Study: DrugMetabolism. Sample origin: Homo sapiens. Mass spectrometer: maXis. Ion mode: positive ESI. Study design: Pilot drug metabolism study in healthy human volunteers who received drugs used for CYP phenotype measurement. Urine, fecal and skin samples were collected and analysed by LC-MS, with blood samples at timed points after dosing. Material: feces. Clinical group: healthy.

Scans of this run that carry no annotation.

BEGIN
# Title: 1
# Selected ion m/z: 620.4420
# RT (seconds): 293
477.990 (22)
540.006 (48)
541.006 (16)
558.010 (19)
620.444 (999)
END

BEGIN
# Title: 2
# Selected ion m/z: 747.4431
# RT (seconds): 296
445.233 (999)
446.237 (271)
447.238 (43)
END

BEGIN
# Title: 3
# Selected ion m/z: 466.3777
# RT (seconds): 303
83.081 (41)
85.099 (145)
87.037 (44)
89.056 (519)
99.111 (59)
111.116 (46)
113.128 (62)
117.088 (72)
131.071 (71)
133.083 (999)
134.088 (59)
143.991 (43)
177.112 (277)
183.212 (208)
184.213 (66)
221.142 (44)
221.172 (41)
239.153 (83)
271.260 (122)
271.299 (52)
283.176 (949)
284.180 (168)
293.220 (55)
315.293 (62)
357.139 (55)
466.383 (207)
END

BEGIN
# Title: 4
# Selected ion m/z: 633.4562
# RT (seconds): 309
77.058 (7)
89.061 (12)
118.089 (8)
133.070 (12)
178.113 (9)
258.121 (8)
269.039 (8)
295.062 (8)
311.296 (12)
323.211 (12)
337.109 (9)
342.190 (7)
345.199 (11)
385.329 (7)
389.192 (8)
395.371 (8)
418.325 (7)
456.818 (10)
501.352 (8)
503.311 (7)
504.747 (9)
521.700 (9)
554.789 (8)
566.693 (9)
568.566 (8)
569.863 (10)
576.407 (9)
580.043 (7)
609.044 (7)
609.241 (7)
628.179 (11)
629.463 (8)
630.367 (9)
631.412 (20)
631.726 (7)
633.455 (999)
END

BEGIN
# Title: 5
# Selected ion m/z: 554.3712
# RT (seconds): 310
109.096 (37)
133.083 (24)
175.131 (27)
188.093 (29)
244.160 (34)
265.140 (23)
337.102 (44)
414.737 (40)
422.303 (26)
435.212 (29)
457.334 (32)
459.358 (22)
464.859 (27)
487.345 (19)
507.282 (30)
515.333 (26)
533.968 (27)
535.434 (29)
543.886 (29)
550.628 (21)
551.256 (37)
551.314 (26)
551.357 (54)
551.557 (26)
551.633 (173)
551.719 (21)
551.832 (26)
552.270 (28)
552.367 (44)
554.373 (999)
END

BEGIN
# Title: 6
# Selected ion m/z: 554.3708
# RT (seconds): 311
85.097 (36)
113.128 (29)
115.955 (25)
135.077 (28)
137.101 (36)
157.100 (74)
164.119 (28)
191.177 (27)
200.109 (39)
248.155 (47)
249.155 (30)
255.235 (35)
280.321 (22)
299.353 (22)
339.107 (24)
343.303 (32)
355.069 (35)
373.373 (35)
470.197 (25)
478.238 (32)
499.246 (22)
504.317 (24)
517.300 (24)
527.227 (24)
545.360 (32)
547.259 (21)
550.588 (29)
551.328 (36)
551.399 (27)
551.632 (154)
552.053 (42)
552.263 (34)
552.334 (40)
552.385 (22)
552.637 (40)
554.374 (999)
END

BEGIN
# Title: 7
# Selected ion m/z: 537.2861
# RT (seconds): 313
81.062 (24)
99.038 (30)
153.092 (43)
223.062 (40)
243.066 (43)
253.041 (33)
268.977 (24)
274.099 (27)
282.283 (34)
298.142 (31)
299.063 (37)
337.111 (28)
365.135 (33)
403.366 (37)
417.236 (31)
421.247 (51)
435.390 (28)
437.268 (60)
438.273 (24)
464.260 (34)
465.376 (33)
467.145 (33)
495.390 (28)
505.718 (42)
508.245 (46)
509.291 (94)
510.287 (69)
512.073 (25)
519.242 (49)
523.427 (30)
533.820 (30)
534.323 (78)
535.286 (34)
535.357 (69)
535.391 (49)
537.285 (999)
END

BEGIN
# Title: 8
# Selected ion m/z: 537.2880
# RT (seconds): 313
121.062 (64)
123.074 (69)
133.080 (85)
149.084 (59)
177.090 (113)
189.162 (46)
189.961 (41)
209.078 (51)
245.231 (49)
249.187 (54)
271.257 (49)
299.301 (49)
325.189 (51)
353.261 (64)
367.198 (51)
367.318 (167)
384.136 (74)
406.183 (59)
422.241 (49)
435.374 (74)
437.270 (51)
437.302 (54)
450.235 (54)
453.983 (46)
467.205 (80)
494.260 (62)
500.340 (46)
509.287 (54)
509.320 (74)
510.291 (49)
511.307 (49)
519.052 (51)
522.254 (67)
523.239 (51)
534.371 (62)
537.289 (999)
END

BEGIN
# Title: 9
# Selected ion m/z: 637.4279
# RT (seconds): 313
147.118 (74)
177.111 (38)
283.254 (57)
291.151 (100)
292.134 (48)
325.673 (59)
337.108 (150)
355.141 (52)
360.251 (67)
368.190 (45)
387.258 (57)
425.175 (59)
435.349 (57)
437.329 (48)
455.313 (43)
459.279 (40)
483.374 (48)
489.303 (48)
507.285 (40)
549.322 (48)
575.068 (57)
577.354 (76)
581.195 (40)
589.999 (43)
593.292 (50)
595.358 (59)
603.200 (74)
621.636 (45)
625.907 (62)
634.462 (635)
635.189 (90)
635.330 (86)
635.420 (212)
635.490 (62)
635.916 (97)
637.432 (999)
END

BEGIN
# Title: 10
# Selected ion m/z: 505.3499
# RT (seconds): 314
95.085 (48)
151.109 (46)
180.109 (52)
187.036 (50)
200.052 (35)
209.074 (41)
210.110 (43)
215.150 (71)
223.100 (43)
233.938 (45)
251.125 (43)
275.156 (33)
279.241 (67)
287.170 (52)
321.178 (32)
323.241 (32)
323.846 (39)
328.997 (46)
365.129 (35)
380.279 (32)
385.101 (45)
398.151 (52)
412.279 (37)
456.186 (52)
461.351 (35)
463.164 (39)
467.406 (65)
476.194 (37)
498.828 (37)
501.382 (39)
502.387 (416)
502.443 (41)
503.252 (43)
503.335 (106)
503.382 (202)
505.354 (999)
END

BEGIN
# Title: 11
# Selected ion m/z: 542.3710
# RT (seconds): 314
97.061 (367)
115.073 (279)
133.082 (323)
177.110 (397)
179.066 (382)
185.118 (588)
196.104 (235)
206.115 (294)
213.079 (338)
217.089 (382)
221.140 (323)
240.158 (264)
243.155 (353)
244.921 (382)
265.168 (250)
296.205 (294)
329.195 (338)
335.180 (338)
367.192 (558)
367.320 (999)
387.240 (382)
415.282 (323)
425.343 (279)
447.274 (485)
456.290 (397)
464.279 (323)
510.317 (264)
523.371 (367)
523.417 (705)
527.328 (323)
527.396 (441)
539.355 (617)
539.858 (382)
540.275 (264)
540.358 (749)
540.443 (382)
END

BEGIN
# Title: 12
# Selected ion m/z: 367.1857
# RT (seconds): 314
346.695 (45)
365.134 (999)
367.186 (234)
END

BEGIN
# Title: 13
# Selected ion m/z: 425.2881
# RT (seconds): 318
137.049 (19)
147.079 (14)
147.123 (25)
180.972 (30)
189.125 (14)
193.114 (21)
206.080 (14)
210.152 (12)
219.177 (17)
225.185 (17)
237.051 (15)
260.141 (18)
289.219 (24)
327.232 (18)
339.314 (14)
367.244 (16)
368.176 (14)
384.956 (17)
405.345 (16)
408.344 (12)
423.195 (12)
423.295 (22)
425.288 (999)
END

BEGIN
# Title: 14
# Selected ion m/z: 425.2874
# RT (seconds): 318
80.943 (29)
98.101 (35)
115.049 (30)
129.069 (25)
133.097 (33)
173.103 (30)
177.083 (33)
178.903 (25)
198.101 (29)
216.174 (28)
229.077 (20)
235.199 (28)
237.105 (24)
238.049 (37)
252.976 (27)
253.055 (47)
284.242 (29)
329.094 (20)
349.226 (25)
365.135 (37)
366.767 (24)
369.320 (22)
377.179 (34)
397.205 (20)
405.254 (28)
409.336 (42)
410.361 (44)
422.779 (22)
423.337 (35)
425.288 (999)
END

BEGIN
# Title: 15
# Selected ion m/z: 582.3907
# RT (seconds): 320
89.057 (84)
101.059 (118)
117.098 (111)
190.906 (141)
198.994 (121)
207.105 (84)
215.144 (124)
219.004 (91)
232.113 (101)
235.003 (131)
237.055 (272)
263.000 (161)
263.998 (121)
265.224 (111)
289.193 (91)
291.066 (158)
294.120 (121)
295.163 (98)
299.251 (98)
315.232 (101)
319.059 (145)
331.238 (108)
338.077 (84)
339.287 (279)
375.080 (87)
393.135 (124)
447.316 (87)
449.193 (400)
477.269 (94)
505.255 (124)
523.271 (158)
558.038 (87)
561.904 (91)
579.333 (252)
580.337 (148)
582.387 (999)
END

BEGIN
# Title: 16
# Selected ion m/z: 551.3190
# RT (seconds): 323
131.068 (48)
161.042 (29)
165.113 (28)
188.046 (35)
194.115 (40)
231.133 (18)
266.150 (23)
267.073 (50)
293.217 (18)
307.197 (22)
321.155 (38)
337.107 (22)
343.184 (20)
355.070 (30)
357.211 (31)
359.323 (18)
409.270 (24)
416.274 (22)
417.266 (22)
422.258 (27)
431.262 (29)
443.988 (28)
449.245 (59)
451.255 (20)
457.087 (23)
472.674 (19)
477.257 (41)
495.270 (34)
496.256 (27)
510.205 (30)
533.336 (35)
535.405 (27)
549.186 (22)
549.300 (94)
549.383 (71)
551.320 (999)
END

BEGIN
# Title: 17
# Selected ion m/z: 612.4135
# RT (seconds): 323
99.078 (31)
119.092 (39)
175.124 (31)
175.147 (37)
178.160 (42)
200.894 (31)
203.093 (35)
213.169 (42)
215.143 (43)
279.230 (57)
297.087 (37)
299.085 (37)
305.055 (40)
384.361 (35)
393.366 (32)
412.368 (59)
413.371 (35)
423.137 (32)
430.365 (34)
433.219 (39)
481.366 (49)
485.364 (37)
551.389 (34)
553.265 (32)
559.278 (34)
560.119 (51)
575.473 (45)
582.543 (34)
597.438 (37)
603.403 (49)
609.319 (49)
609.450 (32)
610.328 (82)
610.417 (45)
610.682 (55)
612.414 (999)
END

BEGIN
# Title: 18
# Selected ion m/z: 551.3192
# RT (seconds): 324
95.049 (36)
130.928 (28)
131.068 (31)
137.982 (27)
228.943 (23)
232.184 (25)
241.056 (24)
250.174 (24)
267.207 (44)
272.156 (31)
281.131 (36)
291.134 (32)
295.226 (25)
314.208 (28)
323.242 (42)
364.162 (52)
418.245 (24)
419.163 (29)
449.249 (32)
472.243 (39)
473.240 (29)
481.796 (35)
494.000 (32)
494.514 (32)
507.292 (24)
508.950 (29)
515.403 (41)
531.287 (36)
547.340 (36)
547.576 (42)
548.381 (24)
548.897 (32)
549.333 (52)
549.407 (35)
549.460 (35)
551.318 (999)
END

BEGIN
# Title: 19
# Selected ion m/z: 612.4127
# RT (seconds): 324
186.125 (31)
215.178 (23)
229.156 (19)
233.168 (24)
241.140 (24)
247.823 (20)
261.225 (17)
265.122 (19)
296.337 (19)
297.242 (18)
311.127 (19)
317.023 (29)
325.162 (19)
325.193 (20)
345.005 (16)
375.178 (19)
393.356 (19)
412.367 (19)
440.837 (27)
475.446 (18)
541.217 (18)
551.317 (18)
558.451 (24)
577.265 (22)
587.338 (24)
588.497 (16)
601.422 (26)
604.791 (28)
605.672 (28)
606.987 (19)
609.339 (35)
609.380 (17)
609.422 (61)
609.811 (25)
610.745 (19)
612.412 (999)
END

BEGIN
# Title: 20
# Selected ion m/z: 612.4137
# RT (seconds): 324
117.085 (25)
120.050 (14)
127.152 (11)
133.091 (13)
157.104 (12)
175.147 (13)
186.121 (18)
215.148 (24)
280.154 (12)
283.228 (15)
283.327 (19)
284.263 (14)
286.125 (13)
307.075 (13)
329.063 (14)
331.217 (13)
341.151 (12)
430.371 (13)
436.361 (13)
495.416 (11)
535.654 (12)
547.055 (17)
553.252 (11)
572.415 (11)
597.370 (12)
600.142 (14)
601.924 (11)
609.334 (24)
609.418 (31)
609.856 (12)
610.338 (18)
610.377 (15)
610.429 (30)
610.579 (13)
612.415 (999)
END

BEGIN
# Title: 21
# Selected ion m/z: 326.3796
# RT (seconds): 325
83.015 (55)
101.095 (44)
113.054 (84)
119.070 (35)
153.124 (62)
162.116 (51)
167.139 (42)
186.220 (84)
193.110 (40)
219.207 (64)
233.248 (46)
233.895 (42)
235.231 (46)
235.915 (62)
243.203 (49)
261.221 (44)
261.897 (35)
271.026 (35)
279.253 (62)
280.232 (42)
281.231 (86)
303.201 (51)
304.061 (46)
326.381 (999)
END

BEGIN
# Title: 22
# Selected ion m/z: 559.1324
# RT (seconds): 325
81.028 (22)
115.065 (15)
207.010 (21)
207.139 (35)
209.054 (13)
223.065 (15)
224.062 (23)
225.056 (36)
227.042 (21)
227.189 (12)
231.085 (20)
241.146 (16)
259.131 (13)
279.230 (13)
297.088 (12)
298.143 (17)
299.083 (14)
339.250 (14)
355.063 (34)
357.071 (89)
367.347 (13)
372.104 (16)
373.105 (16)
373.139 (22)
374.082 (16)
399.225 (17)
441.358 (19)
445.243 (13)
461.300 (13)
464.690 (13)
499.328 (14)
499.393 (15)
516.100 (22)
556.345 (19)
557.287 (14)
559.132 (999)
END

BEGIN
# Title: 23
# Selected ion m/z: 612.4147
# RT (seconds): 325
85.097 (12)
89.056 (12)
101.095 (15)
117.087 (21)
175.132 (15)
177.110 (15)
255.229 (11)
273.192 (14)
295.231 (13)
297.212 (12)
338.110 (11)
357.048 (11)
397.240 (14)
441.312 (13)
486.994 (11)
488.149 (11)
505.332 (18)
510.373 (14)
519.369 (14)
547.963 (17)
551.381 (16)
566.229 (12)
569.457 (12)
572.134 (11)
577.076 (17)
609.340 (35)
609.421 (22)
610.324 (19)
610.450 (20)
610.513 (11)
610.907 (21)
612.412 (999)
END

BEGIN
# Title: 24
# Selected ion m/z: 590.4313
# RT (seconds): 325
79.058 (59)
87.039 (111)
88.038 (67)
99.078 (111)
108.084 (415)
115.074 (180)
117.088 (477)
119.094 (82)
133.099 (62)
137.104 (396)
146.108 (92)
158.120 (96)
166.125 (393)
175.130 (537)
175.960 (62)
175.981 (74)
196.154 (74)
212.066 (62)
216.173 (62)
233.175 (351)
251.153 (77)
269.210 (79)
291.228 (92)
291.710 (77)
293.236 (59)
309.230 (99)
347.243 (84)
411.121 (64)
425.313 (84)
572.467 (79)
582.372 (69)
587.412 (999)
587.546 (188)
588.233 (69)
588.423 (311)
588.561 (82)
END

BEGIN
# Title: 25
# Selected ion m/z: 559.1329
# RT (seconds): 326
125.096 (30)
145.097 (39)
193.082 (31)
207.127 (58)
223.053 (36)
247.092 (41)
256.182 (31)
258.172 (55)
268.993 (34)
274.108 (41)
281.125 (30)
299.061 (31)
301.060 (45)
305.172 (44)
337.087 (30)
346.058 (39)
357.078 (50)
373.096 (52)
431.796 (44)
441.336 (30)
494.754 (33)
501.280 (31)
503.306 (31)
507.279 (34)
511.242 (30)
515.336 (31)
520.300 (41)
543.315 (34)
545.520 (41)
555.480 (34)
556.331 (30)
557.293 (52)
557.352 (47)
557.392 (85)
559.135 (999)
END

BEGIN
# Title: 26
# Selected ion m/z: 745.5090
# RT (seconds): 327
233.076 (23)
249.257 (15)
296.092 (18)
328.129 (14)
337.100 (16)
353.292 (21)
357.281 (18)
366.149 (18)
377.188 (14)
383.279 (15)
385.170 (19)
391.260 (15)
395.120 (16)
408.686 (22)
415.298 (19)
416.296 (20)
419.290 (16)
435.320 (15)
455.180 (19)
472.304 (15)
503.282 (19)
535.286 (15)
548.471 (14)
566.464 (17)
613.461 (15)
638.538 (17)
690.224 (23)
706.119 (22)
709.159 (21)
724.877 (17)
742.350 (26)
742.708 (15)
743.424 (21)
743.487 (46)
743.729 (17)
745.510 (999)
END

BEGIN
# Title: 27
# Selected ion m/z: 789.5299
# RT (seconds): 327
123.032 (45)
173.991 (45)
193.085 (35)
308.302 (41)
311.295 (72)
337.110 (120)
349.255 (37)
349.290 (64)
351.083 (35)
354.217 (45)
361.137 (39)
399.248 (47)
401.289 (37)
416.271 (41)
433.203 (51)
447.327 (35)
453.214 (35)
459.277 (82)
461.181 (49)
472.301 (49)
475.295 (64)
481.341 (39)
497.228 (49)
587.351 (47)
645.518 (51)
651.354 (66)
696.164 (43)
721.498 (37)
725.477 (37)
753.153 (47)
775.754 (52)
785.569 (52)
786.542 (37)
787.489 (64)
787.531 (58)
789.532 (999)
END

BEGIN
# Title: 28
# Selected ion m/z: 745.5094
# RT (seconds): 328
118.096 (44)
124.075 (44)
175.138 (32)
183.205 (44)
211.190 (30)
295.836 (41)
297.079 (37)
297.183 (37)
300.293 (37)
307.266 (37)
337.102 (37)
349.050 (44)
357.009 (48)
366.230 (34)
385.238 (44)
409.271 (44)
441.247 (35)
453.379 (32)
505.333 (41)
511.011 (41)
538.469 (37)
557.377 (42)
574.322 (34)
580.361 (30)
601.178 (37)
671.447 (42)
673.382 (32)
685.434 (41)
692.487 (41)
700.147 (32)
705.007 (37)
741.494 (44)
742.107 (39)
742.506 (51)
742.887 (53)
745.506 (999)
END

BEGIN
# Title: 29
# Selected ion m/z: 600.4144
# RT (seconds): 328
89.052 (220)
99.077 (458)
100.117 (266)
101.094 (504)
115.073 (999)
159.127 (220)
175.129 (211)
177.113 (275)
185.115 (871)
214.137 (202)
221.107 (257)
224.066 (229)
229.205 (247)
231.162 (202)
233.170 (257)
243.159 (614)
282.082 (229)
283.260 (220)
309.206 (192)
337.116 (358)
365.130 (422)
369.225 (202)
372.827 (257)
383.120 (202)
389.253 (559)
395.277 (238)
471.359 (266)
503.298 (192)
536.253 (238)
557.317 (202)
563.350 (220)
577.309 (202)
597.342 (641)
598.380 (202)
598.410 (275)
598.464 (312)
END

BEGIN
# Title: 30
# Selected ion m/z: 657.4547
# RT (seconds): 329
118.095 (15)
133.082 (16)
151.112 (15)
155.065 (14)
158.986 (12)
214.166 (14)
268.197 (12)
272.209 (14)
283.141 (16)
288.134 (20)
337.092 (21)
339.128 (18)
342.164 (15)
356.070 (16)
375.202 (15)
377.254 (13)
419.316 (11)
459.286 (14)
469.296 (11)
486.367 (12)
496.024 (18)
496.373 (21)
531.209 (22)
545.386 (12)
580.313 (14)
608.270 (12)
608.447 (12)
637.508 (17)
643.444 (25)
654.353 (18)
654.456 (16)
654.525 (23)
655.372 (35)
655.431 (44)
655.562 (14)
657.455 (999)
END

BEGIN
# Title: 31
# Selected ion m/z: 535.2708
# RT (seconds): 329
104.101 (35)
133.083 (50)
145.085 (90)
146.085 (35)
173.115 (43)
211.242 (49)
231.125 (49)
281.172 (40)
299.306 (33)
327.263 (35)
337.114 (38)
363.173 (251)
364.169 (71)
365.178 (88)
379.301 (42)
381.381 (61)
419.231 (184)
420.251 (61)
433.205 (66)
444.742 (49)
447.178 (35)
447.215 (35)
460.258 (35)
475.293 (158)
476.300 (59)
484.018 (49)
493.303 (116)
494.328 (38)
497.283 (116)
505.240 (43)
507.275 (80)
518.023 (47)
532.357 (80)
532.401 (38)
533.376 (52)
535.269 (999)
END

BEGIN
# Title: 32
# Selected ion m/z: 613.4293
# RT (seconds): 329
144.101 (12)
167.102 (17)
177.116 (12)
179.061 (10)
181.124 (15)
188.102 (11)
210.116 (11)
213.117 (17)
227.861 (11)
285.907 (10)
290.281 (10)
293.233 (11)
299.036 (12)
302.992 (10)
320.796 (11)
328.240 (11)
338.109 (29)
342.303 (11)
345.156 (11)
372.093 (16)
373.180 (10)
384.223 (13)
423.369 (10)
437.125 (10)
455.241 (11)
456.365 (11)
473.386 (11)
572.293 (11)
581.391 (12)
583.945 (13)
610.411 (27)
611.299 (13)
611.343 (20)
611.405 (172)
611.909 (126)
613.429 (999)
END

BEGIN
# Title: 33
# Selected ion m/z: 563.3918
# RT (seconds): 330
124.048 (145)
181.150 (108)
195.039 (98)
199.126 (78)
199.199 (88)
207.098 (297)
207.136 (999)
208.136 (81)
238.112 (84)
247.167 (78)
249.148 (196)
251.124 (513)
251.755 (81)
265.244 (149)
266.181 (142)
267.158 (462)
275.171 (81)
298.130 (189)
299.302 (111)
309.296 (88)
327.352 (115)
338.120 (98)
366.159 (132)
386.256 (108)
389.117 (81)
395.019 (81)
410.254 (98)
508.368 (95)
547.423 (105)
559.454 (95)
560.418 (375)
561.191 (108)
561.379 (128)
561.416 (324)
561.819 (81)
563.396 (489)
END

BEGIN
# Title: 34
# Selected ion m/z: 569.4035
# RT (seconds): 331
132.993 (23)
156.985 (41)
164.919 (25)
165.003 (34)
177.110 (29)
198.937 (37)
198.976 (23)
214.138 (42)
272.933 (29)
283.283 (47)
320.235 (25)
337.093 (43)
338.116 (23)
361.170 (23)
365.144 (32)
371.320 (31)
428.154 (28)
436.181 (37)
447.320 (29)
451.281 (22)
462.208 (33)
488.007 (37)
511.173 (36)
533.307 (23)
549.383 (34)
564.387 (25)
565.581 (25)
566.371 (24)
566.426 (51)
566.582 (28)
566.621 (20)
567.356 (38)
567.459 (28)
567.574 (29)
569.406 (999)
END

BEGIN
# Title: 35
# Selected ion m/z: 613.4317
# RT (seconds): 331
99.114 (46)
173.078 (50)
184.075 (64)
220.930 (39)
227.237 (39)
245.225 (43)
283.266 (33)
311.290 (46)
321.207 (48)
333.148 (43)
337.168 (48)
347.049 (60)
348.249 (58)
385.117 (37)
389.313 (46)
455.353 (41)
470.272 (35)
473.167 (39)
532.224 (33)
568.863 (33)
570.384 (37)
575.447 (37)
579.219 (48)
580.515 (41)
585.233 (37)
590.203 (41)
593.484 (33)
599.432 (52)
609.398 (35)
610.382 (52)
610.468 (52)
610.698 (46)
611.231 (62)
611.390 (176)
611.914 (132)
613.430 (999)
END

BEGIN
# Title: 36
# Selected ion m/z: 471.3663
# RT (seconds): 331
126.045 (63)
131.085 (52)
139.076 (65)
168.099 (40)
170.123 (42)
187.114 (46)
189.162 (46)
191.174 (59)
195.095 (71)
203.146 (55)
233.073 (42)
251.051 (48)
307.116 (113)
332.793 (34)
345.120 (57)
345.999 (42)
357.243 (44)
363.180 (136)
369.034 (52)
405.684 (36)
415.277 (42)
419.229 (118)
427.323 (48)
452.348 (40)
456.359 (44)
469.191 (48)
469.231 (46)
469.325 (94)
469.419 (38)
471.370 (999)
END

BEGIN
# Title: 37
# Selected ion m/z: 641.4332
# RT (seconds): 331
87.040 (18)
89.058 (19)
117.085 (29)
133.081 (25)
166.122 (17)
169.022 (16)
177.106 (17)
198.191 (14)
201.110 (16)
231.159 (16)
233.173 (21)
244.839 (15)
266.148 (19)
273.193 (21)
310.126 (16)
311.296 (25)
331.176 (19)
337.097 (28)
353.206 (16)
441.377 (15)
463.314 (17)
476.835 (16)
530.001 (23)
541.142 (15)
548.116 (15)
551.270 (16)
590.966 (32)
592.223 (22)
630.443 (28)
638.453 (54)
638.604 (17)
639.490 (34)
639.535 (25)
641.434 (999)
END

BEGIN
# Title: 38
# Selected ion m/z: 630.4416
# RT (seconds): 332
81.027 (478)
99.077 (414)
117.062 (124)
117.089 (872)
157.102 (595)
166.149 (120)
175.131 (414)
186.122 (999)
215.146 (869)
216.152 (194)
233.174 (177)
235.159 (250)
244.168 (842)
264.179 (328)
273.186 (441)
291.214 (164)
302.209 (317)
313.193 (261)
314.985 (124)
331.210 (167)
371.250 (164)
389.252 (177)
447.292 (194)
487.327 (140)
505.349 (124)
506.332 (117)
563.374 (177)
621.417 (157)
627.262 (120)
627.389 (144)
627.441 (184)
630.444 (200)
END

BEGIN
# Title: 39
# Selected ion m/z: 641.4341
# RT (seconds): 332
81.020 (15)
115.077 (12)
115.961 (15)
137.101 (14)
171.004 (14)
173.102 (13)
175.136 (14)
186.124 (43)
206.136 (13)
215.008 (14)
233.203 (16)
247.835 (15)
255.151 (14)
276.995 (14)
302.210 (14)
311.299 (15)
349.257 (16)
389.270 (16)
425.339 (15)
432.299 (12)
434.257 (15)
447.316 (12)
450.306 (18)
453.042 (14)
500.685 (16)
501.369 (14)
514.110 (14)
607.238 (12)
629.146 (13)
638.957 (46)
639.359 (31)
639.431 (26)
641.436 (999)
END

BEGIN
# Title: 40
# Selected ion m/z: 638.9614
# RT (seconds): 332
80.922 (328)
80.940 (471)
117.087 (599)
186.122 (314)
197.113 (457)
209.124 (342)
211.120 (342)
214.145 (371)
233.171 (328)
244.165 (442)
273.161 (614)
283.273 (414)
302.206 (428)
310.287 (300)
323.225 (785)
325.200 (671)
326.173 (342)
335.265 (371)
336.211 (300)
337.109 (999)
338.109 (542)
339.196 (428)
365.294 (428)
373.236 (428)
393.282 (400)
429.290 (357)
447.314 (300)
469.351 (414)
531.320 (342)
592.065 (314)
594.956 (414)
623.507 (300)
635.373 (328)
635.500 (300)
637.417 (685)
638.952 (714)
END
